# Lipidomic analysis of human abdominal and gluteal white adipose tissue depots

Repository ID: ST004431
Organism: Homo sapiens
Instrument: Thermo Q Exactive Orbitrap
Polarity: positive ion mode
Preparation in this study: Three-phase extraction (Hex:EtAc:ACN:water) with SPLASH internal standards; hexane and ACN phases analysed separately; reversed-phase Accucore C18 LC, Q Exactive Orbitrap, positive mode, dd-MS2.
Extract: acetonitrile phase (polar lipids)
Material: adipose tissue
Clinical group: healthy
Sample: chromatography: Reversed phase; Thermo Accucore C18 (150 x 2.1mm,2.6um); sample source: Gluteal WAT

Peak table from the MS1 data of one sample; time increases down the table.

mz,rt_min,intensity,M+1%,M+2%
696.4403,33.41,2.4e4,-,-
484.8955,33.41,2.1e4,-,-
527.8343,33.41,2.1e4,-,-
600.7884,33.41,2.1e4,-,-
430.7942,33.46,1.1e5,-,-
403.8331,33.46,5.3e4,-,-
307.9549,33.46,5.1e4,-,-
266.9282,33.46,3.6e4,-,-
628.7406,33.46,2.6e4,-,-
666.9225,33.46,2.5e4,-,-
437.9137,33.46,2.3e4,-,-
335.0335,33.46,2.0e4,-,-
260.0022,33.46,1.9e4,-,-
456.9444,33.50,3.6e4,-,-
325.9177,33.50,2.2e4,-,-
338.9245,33.50,2.0e4,-,-
325.2016,33.50,2.0e4,-,-
303.9396,33.50,1.8e4,-,-
354.2496,33.50,1.6e4,-,-
402.2348,33.50,1.6e4,-,-
486.8089,33.55,3.3e4,-,-
616.7673,33.55,2.5e4,-,-
445.9613,33.55,2.0e4,-,-
414.8972,33.55,1.9e4,-,-
408.9782,33.55,1.7e4,-,-
593.3787,33.60,2.8e4,-,-
622.7293,33.60,2.7e4,-,-
542.8234,33.60,2.4e4,-,-
278.8535,33.60,1.6e4,-,-
637.4049,33.64,3.0e4,-,-
459.8480,33.64,2.5e4,-,-
668.7750,33.64,2.3e4,-,-
288.8618,33.64,2.1e4,-,-
257.1003,33.64,1.7e4,-,-
370.9158,33.69,2.7e4,-,-
684.7542,33.69,2.6e4,-,-
571.7873,33.69,1.9e4,-,-
432.2392,33.69,1.8e4,-,-
259.1186,33.69,1.7e4,-,-
371.2805,33.69,1.6e4,-,-
298.2022,33.69,1.5e4,-,-
546.8664,33.73,3.3e4,-,-
610.8110,33.73,3.1e4,-,-
292.9865,33.73,2.3e4,-,-
594.8334,33.73,2.3e4,-,-
436.9298,33.73,2.2e4,-,-
305.1590,33.73,1.7e4,-,-
274.9758,33.78,3.1e4,-,-
376.8721,33.78,3.0e4,-,-
447.7846,33.78,2.0e4,-,-
478.8786,33.78,1.8e4,-,-
639.7739,33.78,1.7e4,-,-
354.9375,33.78,1.6e4,-,-
645.0765,33.82,3.9e4,-,-
348.9332,33.82,3.4e4,-,-
678.7984,33.82,3.2e4,-,-
752.7427,33.82,2.2e4,-,-
385.9035,33.87,3.8e4,-,-
667.0903,33.87,2.4e4,-,-
314.1970,33.87,2.1e4,-,-
284.2229,33.92,1.9e4,-,-
306.8726,33.92,1.7e4,-,-
360.2391,33.92,1.6e4,-,-
462.3312,33.92,1.6e4,-,-
388.2702,33.92,1.5e4,-,-
296.8647,33.96,2.1e4,-,-
470.8228,33.96,2.1e4,-,-
402.2348,33.96,1.6e4,-,-
615.5585,34.01,2.4e4,-,-
329.2807,34.01,1.9e4,-,-
758.7582,34.05,2.4e4,-,-
340.2855,34.05,1.9e4,-,-
288.8616,34.05,1.8e4,-,-
379.9184,34.10,1.8e4,-,-
746.7851,34.10,1.7e4,-,-
600.8835,34.14,3.4e4,-,-
332.2073,34.14,2.1e4,-,-
504.8191,34.14,2.1e4,-,-
346.2235,34.14,1.9e4,-,-
295.1911,34.14,1.9e4,-,-
474.3440,34.14,1.8e4,-,-
289.2494,34.14,1.7e4,-,-
359.9536,34.19,1.9e4,-,-
651.3367,34.19,1.8e4,-,-
432.2394,34.19,1.7e4,-,-
334.2233,34.23,1.6e4,-,-
423.2760,34.23,1.6e4,-,-
391.9201,34.28,2.2e4,-,-
752.6737,34.28,2.0e4,-,-
644.9100,34.32,2.0e4,-,-
490.3756,34.37,2.3e4,-,-
346.0105,34.41,1.7e4,-,-
618.7722,34.46,2.0e4,-,-
292.9155,34.46,1.8e4,-,-
652.5816,34.50,2.6e4,-,-
637.7381,34.50,2.3e4,-,-
257.1007,34.50,1.7e4,-,-
308.2075,34.55,1.9e4,-,-
444.3331,34.59,1.7e4,-,-
301.1644,34.63,2.0e4,-,-
556.8012,34.63,1.9e4,-,-
